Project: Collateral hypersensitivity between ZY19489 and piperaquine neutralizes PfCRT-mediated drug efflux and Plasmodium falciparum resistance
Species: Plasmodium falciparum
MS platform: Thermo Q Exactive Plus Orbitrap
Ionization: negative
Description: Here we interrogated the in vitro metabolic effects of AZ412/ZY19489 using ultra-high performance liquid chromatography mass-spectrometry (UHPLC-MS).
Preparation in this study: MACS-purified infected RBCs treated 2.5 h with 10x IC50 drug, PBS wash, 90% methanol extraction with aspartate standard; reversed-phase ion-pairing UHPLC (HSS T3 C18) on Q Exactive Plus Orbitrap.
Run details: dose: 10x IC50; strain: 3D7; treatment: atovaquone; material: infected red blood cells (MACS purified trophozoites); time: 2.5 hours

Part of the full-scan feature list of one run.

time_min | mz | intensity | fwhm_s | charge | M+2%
1.18 | 418.975 | 1.6e5 | 12 | 1 | 16
1.18 | 251.052 | 1.1e5 | 20 | - | -
1.18 | 306.982 | 1.0e5 | 22 | - | -
1.18 | 619.022 | 9.0e4 | 15 | - | -
1.18 | 552.992 | 8.8e4 | 15 | - | -
1.18 | 292.004 | 7.9e4 | 9 | - | -
1.18 | 219.144 | 7.4e4 | 56 | - | -
1.19 | 373.012 | 3.1e5 | 20 | - | -
1.19 | 582.982 | 1.8e5 | 9 | - | -
1.19 | 634.996 | 6.8e4 | 16 | - | -
1.21 | 173.105 | 3.6e5 | 6 | 1 | -
1.21 | 337.112 | 9.2e4 | 5 | - | -
1.21 | 348.066 | 5.6e4 | 4 | - | -
1.22 | 255.108 | 1.8e5 | 5 | - | -
1.22 | 184.060 | 1.6e5 | 5 | - | -
1.22 | 141.020 | 1.4e5 | 4 | - | -
1.22 | 102.056 | 1.4e5 | 6 | - | -
1.22 | 236.066 | 8.9e4 | 5 | - | -
1.22 | 141.005 | 8.4e4 | 3 | - | -
1.22 | 266.063 | 6.7e4 | 4 | - | -
1.22 | 419.115 | 5.8e4 | 5 | - | -
1.22 | 222.135 | 5.8e4 | 4 | - | -
1.23 | 154.063 | 1.7e5 | 5 | - | -
1.25 | 299.007 | 9.5e4 | 6 | - | -
1.26 | 217.004 | 2.5e5 | 6 | - | -
1.26 | 142.975 | 6.7e4 | 6 | - | -
1.27 | 155.002 | 9.7e4 | 7 | - | -
1.28 | 141.020 | 5.8e4 | 4 | - | -
1.29 | 213.050 | 2.6e5 | 4 | - | -
1.29 | 186.039 | 1.9e5 | 4 | - | -
1.29 | 156.028 | 1.1e5 | 4 | - | -
1.29 | 295.053 | 5.8e4 | 4 | - | -
1.29 | 199.034 | 5.5e4 | 3 | - | -
1.30 | 227.066 | 3.1e5 | 4 | 1 | -
1.30 | 104.036 | 2.3e5 | 4 | - | -
1.30 | 299.098 | 7.2e4 | 3 | - | -
1.30 | 272.087 | 6.0e4 | 3 | - | -
1.31 | 113.036 | 8.0e4 | 5 | - | -
1.31 | 305.080 | 7.0e4 | 4 | - | -
1.31 | 313.114 | 6.1e4 | 3 | - | -
1.31 | 401.099 | 5.7e4 | 3 | - | -
1.32 | 405.144 | 2.2e5 | 4 | 1 | -
1.32 | 284.099 | 9.9e4 | 4 | - | -
1.32 | 391.128 | 9.6e4 | 4 | - | -
1.32 | 237.097 | 7.5e4 | 2 | - | -
1.32 | 311.111 | 7.3e4 | 4 | - | -
1.32 | 335.069 | 6.7e4 | 5 | - | -
1.32 | 364.117 | 6.2e4 | 4 | - | -
1.33 | 319.095 | 5.5e5 | 5 | 1 | 4
1.33 | 369.146 | 1.6e5 | 4 | - | -
1.33 | 513.147 | 5.7e4 | 7 | - | -
1.34 | 497.173 | 5.1e5 | 6 | 1 | 8
1.34 | 325.126 | 2.4e5 | 7 | 1 | -
1.36 | 327.142 | 2.0e5 | 6 | 1 | -
1.36 | 130.051 | 1.7e5 | 9 | - | -
1.36 | 735.273 | 1.1e5 | 8 | 1 | -
1.37 | 118.051 | 1.9e5 | 8 | - | -
1.38 | 418.160 | 5.5e5 | 9 | - | -
1.38 | 89.024 | 4.6e5 | 4 | - | -
1.38 | 477.187 | 3.3e5 | 8 | 1 | -
1.38 | 477.197 | 8.1e4 | 8 | - | -
1.39 | 161.046 | 4.5e5 | 4 | - | -
1.41 | 113.025 | 2.9e5 | 9 | - | -
1.41 | 143.035 | 2.7e5 | 9 | 1 | -
1.41 | 713.291 | 2.5e5 | 8 | 1 | 15
1.41 | 239.096 | 2.4e5 | 10 | - | -
1.41 | 237.099 | 1.4e5 | 3 | - | -
1.41 | 237.130 | 1.1e5 | 5 | - | -
1.41 | 361.136 | 6.4e4 | 6 | - | -
1.42 | 119.035 | 2.5e5 | 9 | - | -
1.42 | 101.025 | 2.3e5 | 13 | - | -
1.42 | 237.098 | 1.6e5 | 5 | - | -
1.42 | 226.057 | 9.5e4 | 8 | - | -
1.42 | 359.121 | 8.2e4 | 5 | - | -
1.42 | 217.049 | 7.7e4 | 14 | - | -
1.42 | 149.046 | 7.5e4 | 9 | - | -
1.42 | 237.115 | 6.3e4 | 5 | - | -
1.42 | 228.073 | 6.1e4 | 7 | - | -
1.43 | 161.046 | 4.9e5 | 7 | 1 | -
1.43 | 227.078 | 2.2e5 | 11 | 1 | -
1.43 | 237.086 | 1.9e5 | 9 | - | -
1.43 | 225.062 | 1.9e5 | 12 | 1 | -
1.43 | 131.035 | 1.1e5 | 10 | - | -
1.43 | 237.118 | 9.6e4 | 2 | - | -
1.43 | 237.055 | 9.6e4 | 4 | - | -
1.43 | 237.065 | 9.0e4 | 4 | - | -
1.43 | 237.067 | 6.5e4 | 4 | - | -
1.47 | 658.258 | 1.6e5 | 5 | 1 | -
1.48 | 244.068 | 1.8e5 | 9 | - | -
1.48 | 602.238 | 6.3e4 | 5 | - | -
1.49 | 378.112 | 3.9e5 | 6 | 1 | 5
1.49 | 371.138 | 3.9e5 | 8 | 1 | -
1.49 | 221.067 | 8.4e4 | 13 | - | -
1.50 | 420.159 | 5.3e5 | 7 | 1 | 5
1.50 | 322.092 | 2.0e5 | 7 | - | -
1.50 | 320.076 | 1.8e5 | 7 | - | -
1.50 | 424.160 | 1.1e5 | 6 | 1 | -
1.50 | 370.141 | 1.0e5 | 7 | - | -
1.50 | 422.145 | 9.4e4 | 7 | - | -
1.51 | 151.062 | 2.5e5 | 8 | 1 | -
1.52 | 229.060 | 7.5e4 | 9 | - | -
1.52 | 561.178 | 6.9e4 | 7 | 1 | -
1.53 | 281.032 | 1.1e5 | 7 | - | -
1.53 | 281.106 | 6.0e4 | 6 | - | -
1.53 | 369.122 | 6.0e4 | 8 | - | -
1.54 | 425.147 | 9.7e4 | 7 | - | -
1.56 | 323.079 | 2.9e5 | 7 | 1 | -
1.56 | 149.047 | 6.6e4 | 20 | - | -
1.57 | 228.065 | 3.2e5 | 11 | 1 | -
1.59 | 222.015 | 7.8e4 | 10 | - | -
1.64 | 156.991 | 6.3e4 | 23 | - | -
1.65 | 142.021 | 5.8e4 | 119 | - | -
1.69 | 209.067 | 1.5e5 | 6 | - | -
1.69 | 149.047 | 6.2e4 | 6 | - | -
1.70 | 223.083 | 5.2e5 | 6 | 1 | -
1.71 | 280.141 | 8.0e4 | 6 | - | -
1.73 | 184.060 | 6.3e4 | 6 | - | -
1.74 | 198.075 | 1.3e5 | 6 | - | -
1.81 | 415.185 | 5.5e4 | 10 | - | -
1.82 | 211.002 | 8.4e4 | 10 | - | -
1.85 | 128.072 | 1.0e5 | 6 | - | -
1.87 | 239.129 | 7.5e4 | 57 | - | -
1.90 | 219.144 | 6.8e4 | 13 | - | -
1.92 | 127.002 | 6.6e4 | 66 | - | -
1.94 | 225.099 | 1.6e5 | 7 | 1 | -
1.95 | 165.077 | 1.4e5 | 7 | - | -
2.03 | 239.130 | 6.3e4 | 5 | - | -
2.05 | 168.067 | 7.2e4 | 17 | - | -
2.14 | 219.144 | 6.2e4 | 8 | - | -
2.15 | 230.047 | 8.9e4 | 6 | - | -
2.24 | 239.130 | 7.2e4 | 13 | - | -
2.26 | 219.144 | 6.9e4 | 10 | - | -
2.34 | 217.004 | 5.0e5 | 116 | - | -
2.34 | 202.988 | 1.3e5 | 75 | - | -
2.34 | 239.130 | 8.2e4 | 8 | - | -
2.35 | 308.209 | 3.2e5 | 277 | - | -
2.40 | 248.187 | 9.7e4 | 313 | - | -
2.41 | 132.013 | 1.3e5 | 4 | - | -
2.41 | 239.129 | 7.2e4 | 6 | - | -
2.41 | 219.144 | 6.7e4 | 7 | - | -
2.45 | 387.119 | 8.4e4 | 26 | - | -
2.52 | 219.144 | 5.9e4 | 6 | - | -
2.58 | 219.144 | 6.6e4 | 17 | - | -
2.64 | 116.929 | 4.1e5 | 68 | - | -
2.64 | 239.130 | 7.4e4 | 17 | - | -
2.68 | 300.128 | 7.2e4 | 68 | - | -
2.69 | 283.165 | 8.8e4 | 6 | - | -
2.69 | 288.077 | 6.0e4 | 10 | - | -
2.70 | 198.075 | 8.6e4 | 10 | - | -
2.71 | 212.091 | 1.9e5 | 9 | 1 | -
2.71 | 226.076 | 1.5e5 | 7 | 1 | -
2.89 | 219.144 | 5.9e4 | 8 | - | -
2.92 | 226.076 | 1.6e5 | 8 | 1 | -
2.92 | 198.075 | 8.5e4 | 9 | - | -
2.93 | 212.091 | 1.9e5 | 9 | 1 | -
2.93 | 283.165 | 9.9e4 | 6 | - | -
2.93 | 288.077 | 6.0e4 | 9 | - | -
2.98 | 239.130 | 7.4e4 | 17 | - | -
3.05 | 276.055 | 8.5e4 | 7 | - | -
3.05 | 262.070 | 7.9e4 | 8 | 1 | -
3.09 | 116.929 | 4.8e5 | 44 | - | -
3.11 | 219.144 | 5.9e4 | 15 | - | -
3.16 | 239.130 | 7.7e4 | 13 | - | -
3.17 | 189.052 | 9.0e4 | 8 | - | -
3.23 | 217.035 | 6.2e4 | 8 | - | -
3.30 | 253.087 | 5.5e4 | 6 | - | -
3.36 | 239.130 | 6.6e4 | 4 | - | -
3.42 | 239.130 | 7.4e4 | 4 | - | -
3.42 | 219.144 | 6.4e4 | 37 | - | -
3.45 | 239.033 | 1.2e5 | 7 | - | -
3.50 | 214.034 | 5.6e4 | 6 | - | -
3.51 | 244.014 | 8.9e4 | 21 | - | -
3.51 | 168.028 | 7.4e4 | 22 | - | -
3.52 | 228.050 | 1.4e5 | 20 | - | -
3.55 | 204.943 | 5.6e4 | 17 | - | -
3.56 | 316.085 | 8.3e4 | 12 | - | -
3.56 | 146.093 | 5.5e4 | 4 | - | -
3.57 | 146.028 | 9.4e4 | 4 | - | -
3.57 | 146.051 | 5.6e4 | 6 | - | -
3.58 | 146.065 | 9.1e4 | 4 | - | -
3.58 | 201.982 | 6.3e4 | 10 | - | -
3.60 | 293.100 | 3.5e5 | 9 | 1 | -
3.60 | 147.043 | 1.0e5 | 10 | - | -
3.60 | 200.093 | 5.6e4 | 17 | - | -
3.61 | 102.056 | 3.0e5 | 11 | - | -
3.61 | 245.972 | 2.0e5 | 10 | 1 | -
3.61 | 183.971 | 8.1e4 | 10 | - | -
3.61 | 478.100 | 6.8e4 | 11 | - | -
3.62 | 128.036 | 4.3e5 | 11 | - | -
3.63 | 331.047 | 1.3e5 | 14 | 1 | -
3.66 | 146.059 | 6.2e4 | 7 | - | -
3.68 | 337.064 | 5.7e4 | 16 | - | -
3.69 | 373.210 | 9.4e4 | 8 | - | -
3.96 | 229.083 | 5.2e5 | 10 | 1 | -
3.97 | 239.130 | 8.7e4 | 62 | - | -
3.99 | 340.199 | 6.6e4 | 315 | - | -
3.99 | 243.099 | 6.1e4 | 10 | - | -
4.00 | 300.128 | 6.7e4 | 20 | - | -
4.08 | 213.054 | 6.9e4 | 8 | - | -
4.12 | 219.144 | 6.6e4 | 21 | - | -
4.13 | 88.040 | 5.5e4 | 15 | - | -
4.15 | 214.034 | 1.0e5 | 13 | - | -
4.15 | 287.050 | 8.2e4 | 8 | - | -
4.25 | 219.144 | 5.5e4 | 4 | - | -
4.28 | 141.056 | 2.4e5 | 379 | - | -
4.49 | 239.130 | 8.2e4 | 14 | - | -
4.70 | 219.144 | 5.5e4 | 5 | - | -
4.73 | 149.047 | 6.8e4 | 160 | - | -
4.87 | 239.130 | 8.3e4 | 7 | - | -
4.91 | 219.144 | 6.3e4 | 15 | - | -
4.92 | 239.130 | 8.6e4 | 6 | - | -
5.07 | 239.130 | 8.9e4 | 9 | - | -
5.25 | 219.144 | 6.3e4 | 17 | - | -
5.29 | 140.108 | 2.4e5 | 309 | - | -
5.32 | 241.013 | 1.7e5 | 10 | 1 | -
5.32 | 239.130 | 8.4e4 | 8 | - | -
5.41 | 219.144 | 5.7e4 | 7 | - | -
5.43 | 239.129 | 8.1e4 | 5 | - | -
5.58 | 116.929 | 4.3e5 | 14 | - | -
5.62 | 219.144 | 6.2e4 | 20 | - | -
5.63 | 239.130 | 9.4e4 | 33 | - | -
5.67 | 227.202 | 2.5e5 | 344 | - | -
5.78 | 425.082 | 4.1e5 | 9 | 1 | -
5.89 | 225.114 | 7.3e4 | 344 | - | -
5.97 | 219.144 | 6.6e4 | 13 | - | -
6.06 | 219.144 | 5.8e4 | 16 | - | -
6.17 | 239.129 | 7.6e4 | 3 | - | -
6.20 | 239.129 | 7.4e4 | 4 | - | -
6.27 | 239.129 | 7.1e4 | 4 | - | -
6.36 | 239.129 | 7.1e4 | 3 | - | -
6.41 | 239.129 | 6.5e4 | 3 | - | -
6.49 | 239.129 | 7.2e4 | 9 | - | -
6.57 | 246.075 | 1.2e5 | 7 | 1 | -
6.57 | 260.060 | 9.0e4 | 7 | - | -
6.60 | 158.939 | 9.5e4 | 82 | - | -
6.64 | 547.123 | 1.1e5 | 10 | 1 | -
6.72 | 267.074 | 1.5e5 | 5 | 1 | -
6.72 | 232.976 | 9.9e4 | 56 | - | -
6.97 | 467.036 | 7.2e4 | 8 | - | -
7.03 | 247.094 | 4.6e5 | 9 | 1 | 2
7.04 | 245.044 | 7.5e4 | 8 | - | -
7.06 | 218.007 | 5.5e4 | 39 | - | -
7.07 | 275.114 | 6.8e4 | 6 | 1 | -
7.08 | 127.002 | 8.5e4 | 39 | - | -
7.09 | 155.002 | 5.2e5 | 68 | - | -
7.09 | 202.988 | 1.6e5 | 181 | 1 | -
7.09 | 105.017 | 1.1e5 | 29 | - | -
7.09 | 142.021 | 7.7e4 | 38 | - | -
7.09 | 234.976 | 6.9e4 | 60 | - | -
7.09 | 151.023 | 5.7e4 | 19 | - | -
7.10 | 206.086 | 1.0e5 | 5 | - | -
7.11 | 249.979 | 1.6e5 | 87 | 1 | 14
7.12 | 383.116 | 1.7e5 | 5 | 1 | -
7.12 | 291.990 | 1.1e5 | 37 | - | -
7.17 | 211.002 | 2.0e5 | 10 | 1 | -
7.17 | 204.943 | 5.6e4 | 40 | - | -
7.19 | 164.957 | 7.8e4 | 4 | - | -
7.21 | 174.947 | 4.7e5 | 6 | - | -
7.21 | 178.973 | 4.5e5 | 6 | - | -
7.21 | 216.929 | 4.0e5 | 8 | - | -
7.21 | 254.960 | 1.6e5 | 6 | - | -
7.21 | 292.916 | 9.3e4 | 4 | - | -
7.21 | 149.047 | 7.3e4 | 27 | - | -
7.21 | 264.146 | 6.4e4 | 5 | - | -
7.22 | 159.939 | 1.4e5 | 63 | - | -
7.22 | 269.924 | 7.5e4 | 9 | - | -
7.22 | 161.936 | 6.2e4 | 32 | - | -
7.23 | 194.942 | 8.8e4 | 3 | - | -
7.24 | 89.024 | 2.6e5 | 74 | - | -
7.24 | 130.944 | 2.5e5 | 6 | - | -
7.24 | 100.934 | 2.4e5 | 5 | - | -
7.24 | 330.871 | 8.0e4 | 8 | - | -
7.24 | 281.125 | 6.5e4 | 5 | - | -
7.27 | 510.860 | 2.1e5 | 15 | - | -
7.27 | 194.975 | 8.3e4 | 5 | - | -
7.28 | 196.951 | 5.7e5 | 4 | - | -
7.28 | 159.966 | 1.6e5 | 14 | - | -
7.28 | 197.895 | 1.1e5 | 14 | 1 | -
7.29 | 496.864 | 4.4e5 | 11 | - | -
7.29 | 174.947 | 3.8e5 | 8 | - | -
7.29 | 608.838 | 1.4e5 | 13 | - | -
7.29 | 195.951 | 1.2e5 | 9 | - | -
7.29 | 495.868 | 1.2e5 | 10 | - | -
7.29 | 624.803 | 7.7e4 | 14 | - | -
7.29 | 490.883 | 7.3e4 | 8 | - | -
7.29 | 706.815 | 6.2e4 | 12 | - | -
7.30 | 139.981 | 2.3e5 | 18 | - | -
7.30 | 158.926 | 1.5e5 | 8 | - | -
7.30 | 220.943 | 1.2e5 | 17 | - | -
7.30 | 757.923 | 7.0e4 | 8 | - | -
7.30 | 257.080 | 5.5e4 | 10 | - | -
7.31 | 156.991 | 1.7e5 | 11 | - | -
7.31 | 117.929 | 1.1e5 | 17 | - | -
7.31 | 132.947 | 8.6e4 | 12 | - | -
7.31 | 132.924 | 6.5e4 | 13 | - | -
7.33 | 100.934 | 2.8e5 | 14 | - | -
7.33 | 684.833 | 2.5e5 | 8 | - | -
7.33 | 145.087 | 2.1e5 | 2 | - | -
7.34 | 398.887 | 2.3e5 | 13 | - | -
7.34 | 194.967 | 1.0e5 | 2 | - | -
7.34 | 277.130 | 9.0e4 | 5 | - | -
7.34 | 194.873 | 6.5e4 | 8 | - | -
7.35 | 216.929 | 2.3e5 | 4 | - | -
7.35 | 122.966 | 1.0e5 | 16 | - | -
7.35 | 397.891 | 6.0e4 | 13 | - | -
7.38 | 209.059 | 8.5e4 | 5 | - | -
7.40 | 194.976 | 5.6e4 | 8 | - | -
7.42 | 160.936 | 4.4e5 | 15 | - | -
7.42 | 412.883 | 3.9e5 | 18 | - | -
7.42 | 526.825 | 6.0e4 | 16 | - | -
7.44 | 314.906 | 3.5e5 | 20 | - | -
7.44 | 231.135 | 1.4e5 | 6 | 1 | -
7.44 | 428.848 | 6.0e4 | 18 | - | -
7.45 | 216.929 | 4.0e5 | 10 | - | -
7.45 | 569.084 | 1.0e5 | 7 | 1 | -
7.45 | 198.918 | 6.3e4 | 11 | - | -
7.46 | 254.960 | 1.5e5 | 11 | - | -
7.46 | 531.128 | 1.2e5 | 8 | 1 | -
7.46 | 292.916 | 9.3e4 | 7 | - | -
7.47 | 174.947 | 4.5e5 | 10 | - | -
7.47 | 204.125 | 9.3e4 | 14 | 1 | -
7.48 | 232.120 | 1.5e5 | 7 | 1 | -
7.50 | 247.119 | 6.0e4 | 6 | - | -
7.51 | 217.003 | 4.5e5 | 8 | 1 | -
7.51 | 454.978 | 2.3e5 | 5 | 1 | -
7.51 | 304.231 | 1.2e5 | 8 | 1 | -
7.51 | 378.982 | 7.8e4 | 4 | - | -
7.51 | 519.053 | 6.9e4 | 4 | - | -
7.52 | 193.036 | 1.4e5 | 12 | - | -
7.52 | 202.988 | 6.2e4 | 8 | - | -
7.53 | 155.002 | 3.1e5 | 18 | - | -
7.53 | 115.921 | 9.5e4 | 52 | - | -
7.53 | 289.034 | 6.1e4 | 4 | - | -
7.54 | 149.047 | 8.5e4 | 20 | - | -
7.56 | 119.035 | 1.3e5 | 3 | - | -
7.56 | 304.116 | 7.6e4 | 5 | - | -
7.56 | 172.135 | 6.0e4 | 7 | - | -
7.57 | 152.019 | 4.1e5 | 9 | - | -
7.57 | 289.214 | 1.9e5 | 6 | 1 | -
7.57 | 151.023 | 1.3e5 | 9 | - | -
7.57 | 310.203 | 1.1e5 | 5 | 1 | -
7.57 | 129.015 | 5.7e4 | 8 | - | -
7.58 | 153.016 | 5.5e5 | 8 | - | -
7.58 | 175.042 | 1.8e5 | 8 | - | -
7.58 | 155.012 | 1.6e5 | 9 | - | -
7.58 | 109.009 | 1.2e5 | 7 | - | -
7.58 | 154.015 | 1.2e5 | 9 | - | -
7.58 | 149.047 | 1.0e5 | 19 | - | -
7.58 | 150.024 | 9.3e4 | 8 | - | -
7.58 | 345.277 | 8.5e4 | 7 | 1 | -
7.58 | 101.005 | 8.0e4 | 8 | - | -
7.58 | 107.013 | 7.7e4 | 8 | - | -
7.58 | 121.012 | 6.9e4 | 8 | - | -
7.58 | 142.973 | 6.0e4 | 7 | - | -
7.59 | 219.088 | 1.0e5 | 21 | - | -
7.59 | 135.027 | 8.4e4 | 7 | - | -
7.60 | 176.038 | 1.8e5 | 8 | - | -
7.60 | 151.020 | 1.3e5 | 8 | - | -
7.60 | 105.020 | 9.0e4 | 22 | - | -
7.60 | 164.957 | 9.0e4 | 13 | - | -
7.60 | 196.027 | 6.2e4 | 8 | - | -
7.62 | 105.017 | 9.0e4 | 12 | - | -
7.62 | 239.130 | 7.3e4 | 97 | - | -
7.62 | 197.023 | 6.1e4 | 8 | - | -
7.62 | 290.089 | 5.9e4 | 5 | - | -
7.63 | 429.059 | 2.7e5 | 6 | 1 | -
7.63 | 127.002 | 1.7e5 | 6 | - | -
7.63 | 101.025 | 9.2e4 | 12 | - | -
7.63 | 223.021 | 8.7e4 | 6 | - | -
7.64 | 173.027 | 7.3e4 | 8 | - | -
7.64 | 159.011 | 5.9e4 | 9 | - | -
7.65 | 272.090 | 1.5e5 | 6 | 1 | -
7.66 | 177.041 | 2.6e5 | 8 | 1 | 7
7.66 | 116.973 | 1.0e5 | 5 | - | -
7.67 | 156.926 | 7.2e4 | 8 | - | -
7.68 | 154.929 | 2.2e5 | 10 | - | -
7.70 | 132.947 | 5.4e5 | 15 | - | -
7.70 | 136.892 | 2.8e5 | 14 | - | -
7.70 | 135.895 | 9.4e4 | 15 | - | -
7.71 | 199.806 | 5.3e5 | 15 | 1 | -
7.71 | 134.944 | 2.0e5 | 15 | - | -
7.71 | 232.802 | 5.7e4 | 11 | - | -
7.71 | 233.800 | 5.5e4 | 11 | - | -
7.72 | 234.803 | 8.4e4 | 11 | - | -
7.72 | 236.800 | 8.0e4 | 11 | - | -
7.74 | 387.011 | 1.3e5 | 7 | 1 | -
7.75 | 346.993 | 8.6e4 | 8 | - | -
7.75 | 216.093 | 7.8e4 | 16 | - | -
7.75 | 420.228 | 7.5e4 | 13 | 1 | -
7.75 | 418.231 | 5.7e4 | 12 | - | -
7.76 | 229.012 | 3.0e5 | 6 | - | -
7.77 | 255.099 | 1.0e5 | 12 | - | -
7.77 | 362.168 | 6.9e4 | 12 | - | -
7.78 | 204.092 | 2.7e5 | 11 | 1 | -
7.78 | 94.925 | 1.3e5 | 16 | - | -
7.78 | 209.059 | 8.1e4 | 15 | - | -
7.79 | 92.928 | 2.0e5 | 15 | - | -
7.79 | 144.036 | 1.6e5 | 11 | - | -
7.79 | 253.102 | 1.1e5 | 11 | - | -
7.79 | 364.165 | 9.1e4 | 11 | - | -
